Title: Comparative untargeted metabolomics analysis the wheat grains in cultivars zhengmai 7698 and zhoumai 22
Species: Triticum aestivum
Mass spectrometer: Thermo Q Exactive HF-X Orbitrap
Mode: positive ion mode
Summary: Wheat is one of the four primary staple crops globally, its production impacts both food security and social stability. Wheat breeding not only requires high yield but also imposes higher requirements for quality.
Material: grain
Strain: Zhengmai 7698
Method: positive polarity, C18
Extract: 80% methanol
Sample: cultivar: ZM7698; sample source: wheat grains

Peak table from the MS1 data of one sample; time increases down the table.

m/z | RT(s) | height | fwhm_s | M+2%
803.0501 | 557 | 3.8e6 | 3 | -
128.1070 | 558 | 2.0e7 | 3 | -
193.1589 | 558 | 1.5e7 | 12 | -
550.3894 | 558 | 1.4e7 | 11 | -
280.2971 | 558 | 1.3e7 | 3 | -
280.2346 | 558 | 1.2e7 | 5 | -
531.3862 | 558 | 9.6e6 | 12 | -
619.4388 | 558 | 7.1e6 | 11 | -
419.2900 | 558 | 5.1e6 | 4 | -
934.5071 | 558 | 4.2e6 | 9 | -
303.2049 | 558 | 3.5e6 | 3 | -
443.3505 | 558 | 3.5e6 | 9 | -
149.1325 | 558 | 2.3e7 | 11 | -
133.1012 | 558 | 2.1e7 | 5 | -
153.1273 | 558 | 9.5e6 | 10 | -
438.2200 | 558 | 4.4e6 | 13 | -
761.4890 | 558 | 3.3e6 | 3 | -
439.8683 | 559 | 8.8e6 | 8 | -
690.5193 | 559 | 7.4e6 | 12 | -
718.6225 | 559 | 7.2e6 | 8 | -
628.4970 | 559 | 5.1e6 | 10 | -
941.5294 | 559 | 3.3e6 | 10 | -
303.2318 | 559 | 1.5e7 | 5 | -
137.1324 | 559 | 1.1e7 | 10 | -
109.0650 | 559 | 1.1e7 | 11 | -
292.2627 | 559 | 9.7e6 | 13 | -
922.7286 | 559 | 6.5e6 | 8 | -
217.1954 | 559 | 3.6e6 | 8 | -
238.2165 | 559 | 2.5e7 | 10 | -
643.4716 | 559 | 2.4e7 | 11 | -
163.1481 | 559 | 2.3e7 | 11 | -
498.2563 | 559 | 2.3e7 | 4 | -
578.9945 | 559 | 2.1e7 | 8 | -
318.2192 | 559 | 1.7e7 | 15 | -
302.1894 | 559 | 1.7e7 | 10 | -
263.2536 | 559 | 1.2e7 | 11 | -
151.1481 | 559 | 1.1e7 | 10 | -
300.9636 | 559 | 7.6e6 | 9 | -
107.0858 | 559 | 7.4e6 | 9 | -
280.2135 | 559 | 7.0e6 | 9 | -
566.2435 | 559 | 5.7e6 | 4 | -
162.1358 | 559 | 4.5e6 | 9 | -
629.3502 | 559 | 4.1e6 | 9 | -
105.0702 | 560 | 1.6e7 | 6 | -
125.0961 | 560 | 7.8e6 | 10 | -
433.2320 | 560 | 6.5e6 | 6 | -
802.0442 | 560 | 5.2e6 | 3 | -
117.0700 | 560 | 4.8e6 | 8 | -
719.5387 | 560 | 3.7e6 | 42 | -
119.0857 | 560 | 2.3e7 | 6 | -
133.1012 | 560 | 2.3e7 | 5 | -
168.1384 | 560 | 1.4e7 | 11 | -
154.1226 | 560 | 9.5e6 | 11 | -
627.4942 | 560 | 9.4e6 | 10 | -
140.1069 | 560 | 7.2e6 | 11 | -
581.5279 | 560 | 4.5e6 | 4 | -
719.1244 | 560 | 4.2e6 | 4 | -
433.2068 | 560 | 3.7e6 | 8 | -
196.1697 | 561 | 2.4e7 | 10 | -
114.0916 | 561 | 1.9e7 | 9 | -
207.1743 | 561 | 1.8e7 | 11 | -
1277.9013 | 561 | 1.4e7 | 5 | 69
586.3092 | 561 | 1.4e7 | 6 | -
181.1588 | 561 | 1.4e7 | 11 | -
219.2108 | 561 | 1.3e7 | 11 | -
313.2731 | 561 | 1.3e7 | 6 | -
151.1117 | 561 | 9.9e6 | 11 | -
300.8495 | 561 | 8.5e6 | 3 | -
303.6501 | 561 | 7.9e6 | 6 | -
571.0055 | 561 | 6.7e6 | 9 | -
111.0806 | 561 | 6.2e6 | 11 | -
570.5043 | 561 | 5.5e6 | 8 | -
577.5152 | 561 | 5.1e6 | 40 | -
123.0805 | 561 | 4.8e6 | 10 | -
578.4928 | 561 | 2.5e7 | 8 | -
147.1167 | 561 | 2.4e7 | 11 | -
189.1638 | 561 | 2.3e7 | 12 | -
348.2377 | 561 | 2.0e7 | 13 | -
443.3342 | 561 | 1.7e7 | 11 | -
318.2104 | 561 | 1.6e7 | 12 | -
262.2527 | 561 | 1.5e7 | 11 | -
203.1796 | 561 | 1.3e7 | 10 | -
407.2749 | 561 | 9.4e6 | 5 | -
459.2477 | 561 | 8.9e6 | 6 | -
139.1116 | 561 | 8.2e6 | 10 | -
131.0855 | 561 | 5.1e6 | 6 | -
579.9972 | 561 | 4.8e6 | 3 | -
205.1954 | 561 | 4.2e6 | 11 | -
319.1945 | 561 | 4.0e6 | 29 | -
123.1169 | 562 | 2.1e7 | 8 | -
411.3619 | 562 | 1.9e7 | 12 | -
182.1541 | 562 | 1.6e7 | 10 | -
179.1795 | 562 | 1.5e7 | 11 | -
179.1430 | 562 | 1.5e7 | 9 | -
177.1638 | 562 | 9.5e6 | 11 | -
782.4835 | 562 | 8.8e6 | 27 | -
286.2711 | 562 | 5.5e6 | 13 | -
196.2060 | 562 | 4.1e6 | 9 | -
279.9713 | 562 | 3.9e6 | 4 | -
126.0914 | 562 | 3.7e6 | 10 | -
165.1274 | 562 | 1.1e7 | 11 | -
167.1431 | 562 | 1.1e7 | 10 | -
554.2541 | 562 | 9.7e6 | 6 | -
221.2264 | 562 | 9.0e6 | 10 | -
185.1730 | 562 | 8.0e6 | 11 | -
691.0230 | 562 | 6.5e6 | 12 | -
115.0544 | 562 | 4.3e6 | 12 | -
165.1638 | 562 | 1.5e7 | 11 | -
221.1900 | 562 | 1.2e7 | 10 | -
301.9176 | 562 | 8.2e6 | 5 | -
380.1877 | 562 | 6.9e6 | 13 | -
500.1904 | 562 | 5.8e6 | 13 | -
195.1745 | 562 | 5.8e6 | 9 | -
580.2915 | 562 | 5.1e6 | 7 | -
718.1207 | 562 | 5.0e6 | 8 | -
923.7319 | 562 | 4.0e6 | 6 | -
235.2419 | 562 | 3.4e6 | 10 | -
135.1168 | 563 | 2.0e7 | 9 | -
121.1013 | 563 | 2.0e7 | 11 | -
305.2545 | 563 | 1.6e7 | 11 | -
105.0702 | 563 | 1.6e7 | 4 | -
399.3080 | 563 | 1.2e7 | 17 | -
301.9694 | 563 | 8.5e6 | 5 | -
690.0174 | 563 | 7.8e6 | 8 | -
283.2728 | 563 | 7.4e6 | 8 | -
137.0960 | 563 | 7.1e6 | 12 | -
211.1888 | 563 | 5.7e6 | 11 | -
1280.9201 | 563 | 5.5e6 | 6 | -
319.2224 | 563 | 5.1e6 | 6 | -
300.2400 | 563 | 4.6e6 | 13 | -
689.2254 | 563 | 4.5e6 | 4 | -
303.1504 | 563 | 4.2e6 | 3 | -
140.8452 | 563 | 4.1e6 | 5 | -
148.1200 | 563 | 4.1e6 | 9 | -
495.3079 | 563 | 4.0e6 | 5 | -
182.1906 | 563 | 3.9e6 | 13 | -
197.1733 | 563 | 3.6e6 | 9 | -
615.4978 | 563 | 1.3e7 | 17 | -
199.1886 | 563 | 1.1e7 | 14 | -
412.3655 | 563 | 6.8e6 | 12 | -
621.2379 | 563 | 6.8e6 | 6 | -
340.2531 | 563 | 5.2e6 | 5 | -
368.2084 | 563 | 5.2e6 | 15 | -
280.0169 | 563 | 3.9e6 | 4 | -
509.2870 | 563 | 3.6e6 | 6 | -
221.6375 | 564 | 1.4e7 | 9 | -
303.2318 | 564 | 1.1e7 | 2 | -
336.2212 | 564 | 7.0e6 | 12 | -
517.3678 | 564 | 5.1e6 | 4 | -
547.2344 | 564 | 4.0e6 | 4 | -
291.2490 | 564 | 1.7e7 | 10 | -
432.2033 | 564 | 1.3e7 | 13 | -
547.5194 | 564 | 1.3e7 | 4 | -
350.2356 | 564 | 1.2e7 | 12 | -
479.2142 | 564 | 6.4e6 | 6 | -
303.3438 | 564 | 4.4e6 | 13 | -
339.2500 | 564 | 2.4e7 | 6 | -
135.1168 | 564 | 1.7e7 | 3 | -
541.3345 | 564 | 8.0e6 | 5 | -
934.5080 | 564 | 4.1e6 | 6 | -
290.2540 | 564 | 3.7e6 | 4 | -
352.2148 | 564 | 3.3e6 | 9 | -
802.0436 | 565 | 4.0e6 | 5 | -
383.3670 | 565 | 3.9e6 | 9 | -
501.1953 | 565 | 3.4e6 | 5 | -
110.1047 | 565 | 3.3e6 | 3 | -
302.2878 | 565 | 1.8e7 | 3 | -
303.2648 | 565 | 1.1e7 | 3 | -
302.1629 | 565 | 4.6e6 | 4 | -
251.2366 | 565 | 4.3e6 | 8 | -
303.2169 | 565 | 4.3e6 | 2 | -
457.2325 | 566 | 1.3e7 | 7 | -
498.9009 | 566 | 3.5e6 | 13 | -
433.3440 | 566 | 1.2e7 | 12 | -
302.3126 | 566 | 7.7e6 | 3 | -
411.7681 | 566 | 6.2e6 | 12 | -
1013.6003 | 567 | 6.0e6 | 10 | -
469.3653 | 567 | 9.0e6 | 8 | -
616.5015 | 567 | 6.7e6 | 18 | -
449.3026 | 567 | 4.9e6 | 7 | -
280.2285 | 567 | 4.4e6 | 2 | -
718.4919 | 567 | 3.5e6 | 2 | -
499.1280 | 568 | 2.3e7 | 5 | 28
317.2061 | 568 | 1.4e7 | 5 | -
336.7466 | 568 | 1.2e7 | 4 | -
445.1196 | 568 | 5.1e6 | 5 | -
443.3512 | 568 | 4.3e6 | 8 | -
596.4343 | 568 | 4.1e6 | 4 | -
393.2969 | 568 | 8.7e6 | 13 | -
319.1944 | 568 | 7.0e6 | 7 | -
295.2245 | 568 | 6.4e6 | 5 | -
461.2182 | 568 | 5.8e6 | 5 | -
367.2840 | 568 | 5.1e6 | 5 | -
349.2825 | 568 | 5.0e6 | 5 | -
529.2058 | 568 | 3.6e6 | 5 | -
587.5482 | 568 | 3.5e6 | 9 | -
507.2241 | 568 | 3.5e6 | 5 | -
302.3353 | 568 | 3.4e6 | 5 | -
655.4904 | 569 | 2.4e7 | 10 | -
459.1703 | 569 | 1.3e7 | 5 | -
